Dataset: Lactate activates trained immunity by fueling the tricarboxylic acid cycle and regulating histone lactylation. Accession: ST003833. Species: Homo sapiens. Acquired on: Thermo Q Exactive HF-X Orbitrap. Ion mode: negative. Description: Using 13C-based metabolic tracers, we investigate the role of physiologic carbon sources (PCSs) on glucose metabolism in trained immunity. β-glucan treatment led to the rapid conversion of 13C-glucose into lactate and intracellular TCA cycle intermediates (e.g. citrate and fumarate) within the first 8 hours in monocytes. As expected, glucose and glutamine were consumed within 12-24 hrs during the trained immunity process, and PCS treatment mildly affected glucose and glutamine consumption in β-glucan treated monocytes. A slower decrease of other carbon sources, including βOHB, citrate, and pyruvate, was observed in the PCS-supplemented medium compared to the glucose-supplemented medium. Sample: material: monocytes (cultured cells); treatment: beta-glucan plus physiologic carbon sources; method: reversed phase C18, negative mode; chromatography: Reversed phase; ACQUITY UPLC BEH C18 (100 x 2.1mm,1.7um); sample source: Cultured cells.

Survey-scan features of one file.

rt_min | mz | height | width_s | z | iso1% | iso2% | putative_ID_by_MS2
0.09 | 89.0244 | 3.1e5 | 4 | - | - | - |
0.27 | 172.9580 | 3.7e5 | 12 | - | - | - |
0.30 | 172.9580 | 3.6e5 | 9 | - | - | - |
0.35 | 89.0244 | 4.1e5 | 6 | - | - | - |
0.48 | 172.9580 | 3.5e5 | 4 | - | - | - |
0.49 | 89.0244 | 3.7e5 | 7 | - | - | - |
0.56 | 289.0675 | 1.0e6 | 2 | 1 | 10 | - |
0.56 | 271.0569 | 5.3e5 | 2 | 1 | 11 | - | C10H11N2O7-
0.57 | 115.0036 | 8.0e5 | 2 | - | - | - | C4H3O4-
0.57 | 96.9600 | 5.1e5 | 2 | - | - | - |
0.57 | 96.9695 | 4.9e5 | 2 | - | - | - |
0.58 | 184.9855 | 1.2e7 | 2 | 1 | 4 | 2 |
0.58 | 166.9751 | 3.4e6 | 2 | 1 | 3 | 1 |
0.58 | 370.9783 | 1.1e6 | 3 | 1 | 6 | 4 |
0.58 | 352.9678 | 1.1e6 | 3 | 1 | 6 | 2 |
0.58 | 399.0096 | 7.9e5 | 3 | 1 | 8 | 2 | C8H17O14P2-
0.58 | 334.9572 | 4.7e5 | 2 | 1 | 6 | - |
0.58 | 368.9991 | 3.8e5 | 3 | - | - | - |
0.58 | 326.9927 | 3.6e5 | 2 | - | - | - |
0.58 | 124.0073 | 3.1e5 | 2 | - | - | - | C2H6NO3S-
0.59 | 275.0211 | 2.1e6 | 2 | - | - | - |
0.59 | 282.9526 | 2.0e6 | 2 | 1 | 4 | 4 |
0.59 | 264.9420 | 1.1e6 | 2 | - | - | - |
0.59 | 275.0170 | 8.2e5 | 4 | 1 | 8 | - |
0.59 | 154.9751 | 6.1e5 | 3 | - | - | - |
0.59 | 274.0248 | 5.1e5 | 2 | - | - | - |
0.59 | 381.9846 | 4.5e5 | 2 | - | - | - |
0.59 | 363.9740 | 2.7e5 | 2 | - | - | - |
0.60 | 336.0157 | 5.0e6 | 3 | 1 | 6 | 3 |
0.60 | 195.9920 | 9.1e5 | 3 | - | - | - |
0.60 | 366.0261 | 5.9e5 | 3 | - | - | - |
0.60 | 71.0137 | 3.0e5 | 3 | - | - | - |
0.61 | 259.0220 | 4.3e6 | 2 | 1 | 6 | 1 |
0.61 | 289.0326 | 3.0e6 | 3 | 1 | 6 | 2 |
0.61 | 158.9254 | 1.5e6 | 2 | - | - | - |
0.61 | 319.0432 | 7.8e5 | 3 | 1 | 10 | - |
0.61 | 356.9989 | 7.8e5 | 2 | - | - | - |
0.61 | 88.9880 | 6.7e5 | 3 | - | - | - |
0.61 | 387.0095 | 4.9e5 | 2 | - | - | - |
0.61 | 152.0023 | 4.6e5 | 4 | - | - | - |
0.61 | 383.0584 | 4.5e5 | 3 | - | - | - |
0.61 | 282.9620 | 3.4e5 | 2 | - | - | - |
0.61 | 369.0427 | 3.2e5 | 2 | - | - | - |
0.61 | 231.0272 | 2.7e5 | 3 | - | - | - |
0.62 | 96.9695 | 9.2e7 | 3 | 1 | 0 | 1 |
0.62 | 133.0142 | 4.9e7 | 4 | 1 | 4 | 1 | C4H5O5-
0.62 | 194.9464 | 3.1e7 | 2 | - | - | - |
0.62 | 176.9359 | 2.7e7 | 2 | - | - | - |
0.62 | 146.0459 | 1.9e7 | 3 | 1 | 5 | - | C5H9NO4 [M-H]-
0.62 | 78.9590 | 1.8e7 | 2 | - | - | - |
0.62 | 115.0037 | 5.8e6 | 4 | 1 | 4 | - | C4H3O4-
0.62 | 229.0116 | 5.2e6 | 3 | 1 | 5 | 1 |
0.62 | 292.9230 | 1.7e6 | 2 | - | - | - |
0.62 | 140.0118 | 1.3e6 | 3 | - | - | - |
0.62 | 611.1456 | 1.2e6 | 3 | 1 | 21 | - |
0.62 | 326.9883 | 8.7e5 | 2 | - | - | - |
0.62 | 213.0039 | 8.6e5 | 3 | - | - | - |
0.62 | 230.0068 | 5.7e5 | 2 | - | - | - |
0.62 | 300.0486 | 5.4e5 | 3 | - | - | - |
0.62 | 333.0588 | 5.4e5 | 3 | - | - | - |
0.62 | 224.0232 | 5.4e5 | 3 | - | - | - |
0.62 | 171.0064 | 5.1e5 | 2 | - | - | - |
0.62 | 182.0128 | 4.6e5 | 3 | - | - | - |
0.62 | 280.0353 | 4.5e5 | 2 | - | - | - |
0.62 | 289.1148 | 4.4e5 | 3 | - | - | - |
0.62 | 237.9884 | 4.2e5 | 2 | - | - | - |
0.62 | 243.0271 | 2.8e5 | 2 | - | - | - |
0.62 | 178.9402 | 2.8e5 | 2 | - | - | - |
0.62 | 124.0074 | 1.7e8 | 2 | 1 | 4 | 1 | C2H6NO3S-
0.62 | 221.9841 | 7.4e6 | 3 | - | - | - |
0.62 | 89.0243 | 2.5e6 | 2 | 1 | 3 | - |
0.62 | 296.0078 | 2.2e6 | 2 | 1 | 8 | - |
0.62 | 105.0193 | 2.0e6 | 2 | - | - | - |
0.62 | 216.9282 | 1.5e6 | 2 | - | - | - |
0.62 | 134.9434 | 1.3e6 | 2 | - | - | - |
0.62 | 168.0431 | 8.7e5 | 3 | - | - | - |
0.62 | 444.9751 | 5.6e5 | 2 | - | - | - |
0.62 | 324.0933 | 5.6e5 | 3 | - | - | - |
0.62 | 354.0261 | 5.0e5 | 2 | - | - | - |
0.62 | 239.0341 | 4.8e5 | 3 | - | - | - |
0.62 | 505.9874 | 4.7e5 | 2 | - | - | - |
0.62 | 314.0184 | 4.6e5 | 3 | - | - | - |
0.62 | 117.0194 | 4.4e5 | 3 | - | - | - |
0.62 | 198.9178 | 4.1e5 | 2 | - | - | - |
0.62 | 251.9887 | 3.7e5 | 2 | - | - | - |
0.62 | 228.0640 | 3.7e5 | 3 | - | - | - |
0.62 | 384.0367 | 3.1e5 | 2 | - | - | - |
0.63 | 132.0303 | 2.4e7 | 3 | 1 | 6 | 1 | C4H6NO4-
0.63 | 145.0619 | 2.0e7 | 2 | 1 | 10 | - | C5H9N2O3-
0.63 | 249.0217 | 1.4e7 | 3 | 1 | 4 | 8 |
0.63 | 243.9659 | 8.3e6 | 3 | - | - | - |
0.63 | 346.9986 | 1.6e6 | 2 | - | - | - |
0.63 | 112.9856 | 1.6e6 | 2 | - | - | - |
0.63 | 102.0560 | 1.5e6 | 4 | - | - | - |
0.63 | 499.0503 | 1.4e6 | 2 | - | - | - |
0.63 | 154.9283 | 1.2e6 | 2 | - | - | - |
0.63 | 493.9944 | 1.0e6 | 2 | - | - | - |
0.63 | 165.0405 | 9.8e5 | 2 | - | - | - |
0.63 | 191.0197 | 9.3e5 | 2 | - | - | - | Citric acid, C6H8O7 [M-H]-
0.63 | 279.0264 | 9.2e5 | 2 | - | - | - |
0.63 | 124.9914 | 8.7e5 | 2 | - | - | - |
0.63 | 164.9570 | 8.5e5 | 2 | - | - | - |
0.63 | 521.0318 | 8.4e5 | 2 | - | - | - |
0.63 | 135.0299 | 7.3e5 | 3 | - | - | - |
0.63 | 341.9429 | 6.6e5 | 2 | - | - | - |
0.63 | 368.9806 | 6.6e5 | 2 | - | - | - |
0.63 | 308.0983 | 5.3e5 | 2 | - | - | - |
0.63 | 156.9253 | 5.0e5 | 2 | - | - | - |
0.63 | 509.9685 | 4.8e5 | 2 | - | - | - |
0.63 | 245.0429 | 4.7e5 | 3 | - | - | - |
0.63 | 232.9021 | 4.5e5 | 2 | - | - | - |
0.63 | 174.0408 | 4.4e5 | 4 | - | - | - |
0.63 | 106.9809 | 4.2e5 | 3 | - | - | - |
0.63 | 363.9250 | 3.7e5 | 2 | - | - | - |
0.63 | 245.9617 | 3.7e5 | 2 | - | - | - |
0.63 | 307.0731 | 3.6e5 | 2 | - | - | - |
0.63 | 264.0720 | 3.4e5 | 2 | - | - | - |
0.63 | 515.9764 | 2.9e5 | 2 | - | - | - |
0.63 | 213.0169 | 2.7e5 | 3 | - | - | - |
0.63 | 384.9544 | 2.6e5 | 2 | - | - | - |
0.64 | 124.0074 | 3.2e8 | 3 | 1 | 2 | 4 | C2H6NO3S-
0.64 | 271.0036 | 2.0e7 | 3 | 1 | 4 | 8 |
0.64 | 181.9660 | 6.6e6 | 3 | 1 | 2 | 30 |
0.64 | 259.9397 | 2.6e6 | 3 | - | - | - |
0.64 | 125.0067 | 2.4e6 | 3 | - | - | - |
0.64 | 104.0353 | 1.4e6 | 2 | - | - | - |
0.64 | 79.9574 | 1.3e6 | 2 | - | - | - |
0.64 | 102.9568 | 9.6e5 | 2 | - | - | - |
0.64 | 125.0044 | 9.5e5 | 3 | - | - | - |
0.64 | 433.9740 | 9.0e5 | 2 | - | - | - |
0.64 | 131.0462 | 7.8e5 | 3 | - | - | - |
0.64 | 390.9624 | 7.6e5 | 2 | - | - | - |
0.64 | 418.0002 | 7.0e5 | 3 | - | - | - |
0.64 | 94.9251 | 6.6e5 | 2 | - | - | - |
0.64 | 406.9364 | 6.6e5 | 3 | - | - | - |
0.64 | 215.0327 | 6.3e5 | 2 | - | - | - |
0.64 | 537.0059 | 5.9e5 | 2 | - | - | - |
0.64 | 225.0614 | 5.6e5 | 3 | - | - | - |
0.64 | 170.9023 | 4.1e5 | 2 | - | - | - |
0.64 | 344.9364 | 3.9e5 | 2 | - | - | - |
0.64 | 328.9623 | 3.4e5 | 2 | - | - | - |
0.64 | 293.0420 | 3.2e5 | 3 | - | - | - |
0.64 | 295.0005 | 3.1e5 | 3 | - | - | - |
0.64 | 179.0561 | 3.1e5 | 4 | - | - | - |
0.64 | 123.6270 | 3.1e5 | 2 | - | - | - |
0.64 | 109.0407 | 2.8e5 | 2 | - | - | - |
0.64 | 108.9019 | 2.8e5 | 3 | - | - | - |
0.64 | 79.9565 | 2.8e5 | 3 | - | - | - |
0.64 | 110.8990 | 2.8e5 | 2 | - | - | - |
0.64 | 317.8986 | 2.7e5 | 2 | - | - | - |
0.64 | 379.8986 | 2.7e5 | 2 | - | - | - |
0.64 | 301.9244 | 2.6e5 | 2 | - | - | - |
0.64 | 124.3893 | 2.6e5 | 2 | - | - | - |
0.65 | 286.9776 | 1.1e7 | 3 | 1 | 3 | 6 |
0.65 | 126.9050 | 7.3e6 | 2 | - | - | - |
0.65 | 90.0277 | 2.6e6 | 3 | - | - | - |
0.65 | 127.0512 | 2.6e6 | 3 | 1 | 6 | - |
0.65 | 197.9399 | 2.3e6 | 3 | - | - | - |
0.65 | 203.0205 | 9.5e5 | 3 | - | - | - |
0.65 | 199.9370 | 6.3e5 | 3 | - | - | - |
0.65 | 218.9942 | 4.3e5 | 3 | - | - | - |
0.65 | 108.0125 | 4.1e5 | 3 | - | - | - |
0.65 | 265.0203 | 3.9e5 | 2 | - | - | - |
0.65 | 449.9476 | 3.7e5 | 2 | - | - | - |
0.65 | 208.9831 | 3.5e5 | 3 | - | - | - |
0.65 | 74.0247 | 3.1e5 | 3 | - | - | - |
0.65 | 205.0174 | 2.9e5 | 3 | - | - | - |
0.66 | 89.0244 | 5.8e7 | 2 | 1 | 0 | 1 |
0.66 | 187.0419 | 1.5e7 | 2 | - | - | - |
0.66 | 201.0380 | 1.0e7 | 2 | 1 | 5 | - |
0.66 | 256.0494 | 7.3e6 | 3 | 1 | 6 | 3 | C7H14NO7S-
0.66 | 191.9948 | 7.2e6 | 3 | 1 | 3 | 4 |
0.66 | 236.0208 | 6.7e6 | 2 | 1 | 5 | - |
0.66 | 186.0456 | 3.7e6 | 2 | - | - | - |
0.66 | 251.9947 | 3.2e6 | 2 | - | - | - |
0.66 | 252.0544 | 3.0e6 | 3 | 1 | 8 | 5 |
0.66 | 292.0581 | 2.9e6 | 3 | - | - | - |
0.66 | 157.0119 | 2.8e6 | 3 | - | - | - |
0.66 | 207.9686 | 2.8e6 | 3 | 1 | 2 | 4 |
0.66 | 298.0694 | 2.7e6 | 2 | 1 | 8 | - |
0.66 | 308.0321 | 2.0e6 | 2 | - | - | - |
0.66 | 118.0510 | 1.9e6 | 3 | - | - | - |
0.66 | 257.0752 | 1.8e6 | 2 | - | - | - |
0.66 | 131.0826 | 1.7e6 | 2 | - | - | - |
0.66 | 249.0784 | 1.3e6 | 2 | - | - | - |
0.66 | 229.0229 | 1.1e6 | 3 | - | - | - |
0.66 | 139.9846 | 1.1e6 | 2 | - | - | - |
0.66 | 164.9570 | 1.1e6 | 5 | - | - | - |
0.66 | 217.0118 | 1.1e6 | 2 | - | - | - |
0.66 | 174.0884 | 9.1e5 | 2 | - | - | - |
0.66 | 146.9831 | 8.6e5 | 3 | - | - | - |
0.66 | 146.0823 | 6.7e5 | 3 | - | - | - |
0.66 | 269.0874 | 6.1e5 | 2 | - | - | - |
0.66 | 118.9308 | 4.3e5 | 6 | - | - | - |
0.66 | 265.0472 | 4.2e5 | 2 | - | - | - |
0.66 | 273.0490 | 4.1e5 | 3 | - | - | - |
0.66 | 285.1122 | 3.8e5 | 2 | - | - | - |
0.66 | 343.9433 | 3.5e5 | 2 | - | - | - |
0.66 | 104.9539 | 3.5e5 | 6 | - | - | - |
0.66 | 403.0460 | 3.5e5 | 2 | - | - | - |
0.66 | 125.0009 | 3.4e5 | 3 | - | - | - |
0.66 | 290.0102 | 3.4e5 | 3 | - | - | - |
0.66 | 419.0199 | 3.3e5 | 2 | - | - | - |
0.66 | 313.1126 | 3.2e5 | 2 | - | - | - |
0.66 | 248.0820 | 3.2e5 | 2 | - | - | - |
0.66 | 274.0363 | 3.1e5 | 3 | - | - | - |
0.66 | 354.9649 | 2.9e5 | 2 | - | - | - |
0.66 | 336.0254 | 2.9e5 | 2 | - | - | - |
0.66 | 320.0513 | 2.8e5 | 2 | - | - | - |
0.66 | 299.0977 | 2.8e5 | 2 | - | - | - |
0.67 | 112.9857 | 1.2e7 | 3 | - | - | - | C2F3O2-
0.67 | 128.0353 | 7.9e6 | 3 | 1 | 5 | - |
0.67 | 88.0404 | 6.0e6 | 3 | - | - | - |
0.67 | 172.9858 | 7.7e5 | 3 | - | - | - |
0.67 | 206.1033 | 6.4e5 | 3 | - | - | - |
0.67 | 151.0612 | 6.1e5 | 3 | - | - | - |
0.67 | 180.9310 | 5.4e5 | 8 | - | - | - |
0.67 | 275.9557 | 3.0e5 | 3 | - | - | - |
0.68 | 196.0227 | 4.7e5 | 2 | - | - | - |
0.68 | 87.0088 | 3.6e5 | 4 | - | - | - |
0.69 | 198.0495 | 1.3e7 | 3 | 1 | 5 | 2 |
0.69 | 128.9596 | 8.8e6 | 4 | - | - | - |
0.69 | 283.1133 | 3.6e6 | 2 | - | - | - |
0.69 | 299.0873 | 3.6e6 | 2 | 1 | 8 | - |
0.69 | 293.0324 | 2.5e6 | 3 | 1 | 5 | 5 |
0.69 | 277.0585 | 2.4e6 | 3 | 1 | 8 | 3 |
0.69 | 242.0756 | 1.7e6 | 2 | 1 | 7 | - |
0.69 | 188.0208 | 1.2e6 | 3 | - | - | - |
0.69 | 189.0576 | 1.0e6 | 4 | - | - | - |
0.69 | 258.0493 | 8.0e5 | 2 | - | - | - |
0.69 | 203.9946 | 8.0e5 | 3 | - | - | - |
0.69 | 250.0207 | 7.3e5 | 3 | - | - | - |
0.69 | 156.0279 | 7.3e5 | 4 | - | - | - |
0.69 | 265.9946 | 5.6e5 | 3 | - | - | - |
0.69 | 298.1129 | 5.5e5 | 2 | - | - | - |
0.69 | 173.0091 | 4.9e5 | 4 | - | - | - |
0.69 | 266.0367 | 4.7e5 | 4 | - | - | - |
0.69 | 314.0869 | 4.3e5 | 3 | - | - | - |
0.69 | 365.9721 | 3.8e5 | 4 | - | - | - |
0.69 | 367.0746 | 3.8e5 | 2 | - | - | - |
0.69 | 71.0138 | 3.7e5 | 3 | - | - | - |
0.69 | 190.0179 | 3.6e5 | 3 | - | - | - |
0.69 | 351.1008 | 2.6e5 | 2 | - | - | - |
0.69 | 88.0404 | 3.4e7 | 3 | 1 | 3 | - |
0.69 | 130.0622 | 2.0e7 | 2 | 1 | 4 | 1 | C4H8N3O2-
0.69 | 128.0354 | 7.2e6 | 2 | 1 | 5 | - |
0.69 | 154.0622 | 3.3e6 | 6 | 1 | 6 | - | histidine, C6H9N3O2 [M-H]-
0.69 | 103.0401 | 2.3e6 | 3 | 1 | 3 | - |
0.69 | 147.0663 | 1.4e6 | 3 | - | - | - |
0.69 | 178.0179 | 8.4e5 | 2 | - | - | - |
0.69 | 114.0560 | 7.1e5 | 3 | - | - | - |
0.69 | 180.0336 | 6.8e5 | 3 | - | - | - |
0.69 | 168.0244 | 6.7e5 | 2 | - | - | - |
0.69 | 166.0180 | 5.8e5 | 2 | - | - | - |
0.69 | 298.1017 | 5.2e5 | 2 | - | - | - |
0.69 | 216.0215 | 4.4e5 | 3 | - | - | - |
0.69 | 282.0106 | 4.2e5 | 3 | - | - | - |
0.69 | 314.0757 | 4.0e5 | 2 | - | - | - |
0.69 | 349.9982 | 3.9e5 | 4 | - | - | - |
0.69 | 215.0536 | 3.5e5 | 3 | - | - | - |
0.69 | 101.0244 | 3.2e5 | 9 | - | - | - |
0.69 | 215.0268 | 3.1e5 | 2 | - | - | - |
0.69 | 209.0666 | 3.1e5 | 5 | - | - | - |
0.70 | 145.0508 | 2.0e7 | 2 | 1 | 6 | 1 | C6H9O4-
0.70 | 112.9857 | 1.8e7 | 3 | - | - | - | C2F3O2-
0.70 | 111.0200 | 2.2e6 | 2 | 1 | 6 | 6 |
0.70 | 112.0517 | 2.1e6 | 4 | 1 | 4 | - |
0.70 | 213.0380 | 2.0e6 | 3 | 1 | 7 | - |
0.70 | 199.0376 | 1.3e6 | 2 | - | - | - |
0.70 | 222.0981 | 1.1e6 | 3 | 1 | 9 | - |
0.70 | 127.0401 | 8.0e5 | 2 | - | - | - |
0.70 | 257.0639 | 7.0e5 | 2 | - | - | - |
0.70 | 229.0117 | 6.2e5 | 3 | - | - | - |
0.70 | 242.0782 | 5.2e5 | 3 | - | - | - |
0.70 | 194.1033 | 3.3e5 | 12 | - | - | - |
0.70 | 101.0608 | 3.2e5 | 2 | - | - | - |
0.70 | 184.0727 | 3.1e5 | 2 | - | - | - |
0.71 | 96.9696 | 4.9e6 | 5 | - | - | - |
0.71 | 116.0717 | 2.0e6 | 4 | 1 | 5 | - |
0.72 | 243.0619 | 9.0e5 | 3 | 1 | 10 | - |
0.72 | 180.9731 | 8.3e5 | 5 | - | - | - |
0.72 | 219.0133 | 6.8e5 | 3 | 1 | 5 | - |
0.72 | 152.0232 | 3.4e5 | 3 | - | - | - |
0.72 | 184.0591 | 3.4e5 | 3 | - | - | - |
0.73 | 151.0262 | 2.7e7 | 3 | 1 | 5 | - |
0.73 | 112.9857 | 1.9e7 | 3 | 1 | 3 | - | C2F3O2-
0.73 | 128.9596 | 1.0e7 | 3 | 1 | 2 | 7 |
0.73 | 267.0731 | 8.8e6 | 3 | 1 | 10 | - |
0.73 | 180.0666 | 1.0e6 | 3 | - | - | - |
0.73 | 264.9340 | 9.5e5 | 4 | - | - | - |
0.73 | 280.9079 | 8.8e5 | 4 | - | - | - |
0.73 | 203.0185 | 7.6e5 | 3 | 1 | 5 | - |
0.73 | 196.9469 | 7.2e5 | 5 | - | - | - |
0.73 | 351.0346 | 6.5e5 | 3 | 1 | 11 | 8 |
0.73 | 335.0606 | 6.5e5 | 3 | 1 | 10 | - |
0.73 | 248.9601 | 5.2e5 | 4 | - | - | - |
0.73 | 348.8956 | 4.3e5 | 3 | - | - | - |
0.73 | 218.9923 | 3.6e5 | 3 | - | - | - |
0.73 | 296.8819 | 3.2e5 | 4 | - | - | - |
0.73 | 234.9873 | 2.9e5 | 3 | - | - | - |
0.73 | 364.8694 | 2.8e5 | 3 | - | - | - |
0.73 | 92.0254 | 2.6e5 | 3 | - | - | - |
0.74 | 135.0313 | 1.4e7 | 4 | 1 | 5 | - |
0.76 | 218.1032 | 4.3e5 | 7 | - | - | - |
0.76 | 148.0439 | 3.8e5 | 18 | 1 | 6 | - |
0.77 | 88.0404 | 2.7e6 | 2 | - | - | - |
0.77 | 173.1044 | 6.0e5 | 9 | 1 | 6 | - | C6H14N4O2 [M-H]-
0.78 | 96.9696 | 1.6e6 | 3 | - | - | - |
0.80 | 112.9857 | 4.2e6 | 4 | - | - | - |
0.81 | 124.0074 | 8.3e6 | 5 | - | - | - |
0.81 | 89.0244 | 3.1e6 | 3 | - | - | - |
0.81 | 111.0200 | 9.9e5 | 3 | - | - | - |
0.82 | 112.9857 | 2.7e6 | 4 | - | - | - |
0.82 | 96.9696 | 1.0e6 | 3 | - | - | - |
0.85 | 89.0244 | 2.6e6 | 3 | 1 | 3 | - |
0.85 | 130.0622 | 3.7e5 | 3 | - | - | - | C4H8N3O2-
0.87 | 89.0244 | 3.2e6 | 6 | 1 | 2 | - |
0.88 | 145.0508 | 2.7e6 | 5 | - | - | - | C6H9O4-
0.88 | 154.0622 | 4.7e5 | 4 | - | - | - | histidine, C6H9N3O2 [M-H]-
0.89 | 89.0245 | 2.1e6 | 3 | 1 | 3 | - |
0.91 | 89.0244 | 1.8e6 | 3 | - | - | - |
0.91 | 133.0144 | 4.3e5 | 9 | 1 | 4 | - | C4H5O5-
0.97 | 111.0200 | 1.3e6 | 4 | - | - | - |
0.97 | 96.9696 | 2.9e5 | 11 | - | - | - |
0.99 | 89.0244 | 1.7e6 | 7 | - | - | - |
0.99 | 180.0666 | 6.3e5 | 2 | - | - | - | C9H10NO3-
0.99 | 112.0517 | 3.1e5 | 5 | - | - | - |
1.02 | 199.0248 | 6.8e5 | 5 | 1 | 8 | 2 | C8H7O6-
1.03 | 135.0313 | 9.5e6 | 5 | 1 | 6 | - |
1.03 | 242.0781 | 7.0e5 | 4 | 1 | 10 | - |
1.04 | 151.0262 | 2.8e7 | 3 | - | - | - |
1.04 | 130.0874 | 8.7e5 | 2 | - | - | - |
1.05 | 180.0666 | 1.4e6 | 5 | 1 | 9 | 1 | Tyrosine, C9H11NO3 [M-H]-
1.07 | 135.0313 | 1.4e7 | 5 | 1 | 5 | - |
1.07 | 92.0254 | 2.6e5 | 6 | 1 | 4 | - |
1.08 | 89.0244 | 1.2e6 | 5 | - | - | - |
1.09 | 151.0262 | 3.9e7 | 7 | 1 | 6 | - |
1.09 | 218.1032 | 1.9e6 | 13 | - | - | - | pantothenic acid, C9H17NO5 [M-H]-
1.09 | 152.0232 | 5.6e5 | 9 | 1 | 6 | - |
1.09 | 108.0204 | 2.6e5 | 6 | 1 | 5 | - |
1.12 | 89.0244 | 1.4e6 | 4 | - | - | - |
1.14 | 152.0294 | 1.3e6 | 4 | - | - | - |
1.14 | 133.1063 | 1.2e6 | 3 | - | - | - |
1.16 | 89.0244 | 1.1e6 | 3 | - | - | - |
1.17 | 130.0874 | 2.9e6 | 8 | - | - | - |
1.17 | 133.1062 | 1.1e6 | 11 | - | - | - |
1.18 | 151.0262 | 1.1e7 | 4 | - | - | - |
1.18 | 89.0244 | 1.0e6 | 4 | - | - | - |
1.20 | 234.0440 | 4.0e5 | 11 | 1 | 7 | 4 | C8H12NO5S-
1.22 | 243.0620 | 1.2e6 | 8 | 1 | 9 | 1 |
1.22 | 279.0387 | 6.6e5 | 7 | 1 | 9 | 33 |
1.22 | 306.0577 | 3.2e5 | 7 | 1 | 9 | 2 |
1.24 | 89.0244 | 8.5e5 | 4 | - | - | - |
1.26 | 220.0284 | 1.1e6 | 10 | 1 | 7 | 4 | C7H10NO5S-
1.29 | 218.1033 | 2.3e6 | 9 | - | - | - | pantothenic acid, C9H17NO5 [M-H]-
1.29 | 89.0244 | 9.2e5 | 11 | - | - | - |
1.42 | 89.0244 | 7.2e5 | 4 | - | - | - |
1.44 | 89.0244 | 8.0e5 | 4 | - | - | - |
1.45 | 218.1033 | 3.6e6 | 9 | 1 | 10 | 1 | pantothenic acid, C9H17NO5 [M-H]-
1.48 | 89.0244 | 7.0e5 | 3 | - | - | - |
1.54 | 89.0244 | 6.6e5 | 4 | - | - | - |
1.55 | 210.0441 | 1.1e6 | 19 | 1 | 6 | 4 | C6H12NO5S-
1.56 | 134.0473 | 3.6e5 | 2 | - | - | - | C5H5N5 [M-H]-
1.59 | 89.0244 | 7.4e5 | 4 | - | - | - |
1.61 | 89.0244 | 8.2e5 | 6 | - | - | - |
1.66 | 134.0474 | 1.1e6 | 2 | 1 | 6 | - | C5H5N5 [M-H]-
1.68 | 134.0473 | 1.2e6 | 7 | 1 | 6 | - | C5H5N5 [M-H]-
1.77 | 89.0244 | 6.8e5 | 5 | - | - | - |
1.79 | 134.0473 | 9.6e5 | 2 | - | - | - | C5H5N5 [M-H]-
1.84 | 134.0473 | 9.4e5 | 4 | - | - | - | C5H5N5 [M-H]-
1.84 | 89.0244 | 6.9e5 | 3 | - | - | - |
1.91 | 118.9041 | 6.9e5 | 2 | - | - | - |
1.91 | 116.9071 | 6.8e5 | 2 | - | - | - |
1.95 | 134.0473 | 2.6e6 | 4 | 1 | 5 | - | C5H5N5 [M-H]-
1.95 | 116.9071 | 2.1e6 | 3 | - | - | - |
1.95 | 118.9041 | 2.0e6 | 3 | 1 | 1 | 33 |
1.95 | 160.8970 | 7.3e5 | 11 | 1 | 2 | 100 |
1.97 | 116.9072 | 2.0e6 | 4 | 1 | 1 | 100 |
2.00 | 135.0313 | 1.9e6 | 5 | 1 | 6 | - |
2.00 | 267.0731 | 1.0e7 | 13 | - | - | - |
2.00 | 118.9042 | 1.7e6 | 2 | - | - | - |
2.01 | 134.0473 | 2.4e6 | 5 | 1 | 6 | - | C5H5N5 [M-H]-
2.03 | 135.0313 | 2.0e6 | 4 | - | - | - |
2.03 | 268.0764 | 1.1e6 | 13 | - | - | - |
2.03 | 535.1532 | 3.0e5 | 16 | 1 | 19 | - | C20H23N8O10-
2.04 | 116.9072 | 1.8e6 | 4 | - | - | - |
2.06 | 89.0244 | 6.1e5 | 3 | - | - | - |
2.08 | 89.0244 | 6.6e5 | 5 | - | - | - |
2.17 | 89.0244 | 6.1e5 | 2 | - | - | - |
2.17 | 282.0841 | 3.8e5 | 8 | 1 | 10 | - | Guanosine, C10H13N5O5 [M-H]-
2.17 | 172.9579 | 2.7e5 | 10 | - | - | - |
2.20 | 89.0244 | 5.9e5 | 5 | - | - | - |
2.20 | 172.9580 | 2.8e5 | 2 | - | - | - |
2.27 | 89.0244 | 5.4e5 | 2 | - | - | - |
2.27 | 174.9561 | 2.7e5 | 26 | - | - | - |
2.37 | 325.1074 | 9.4e5 | 6 | 1 | 11 | 4 |
2.42 | 89.0244 | 5.9e5 | 2 | - | - | - |
2.44 | 89.0244 | 6.3e5 | 4 | - | - | - |
2.49 | 89.0244 | 5.6e5 | 3 | - | - | - |
2.52 | 164.0718 | 3.4e6 | 9 | 1 | 0 | - | C9H11NO2 [M-H]-
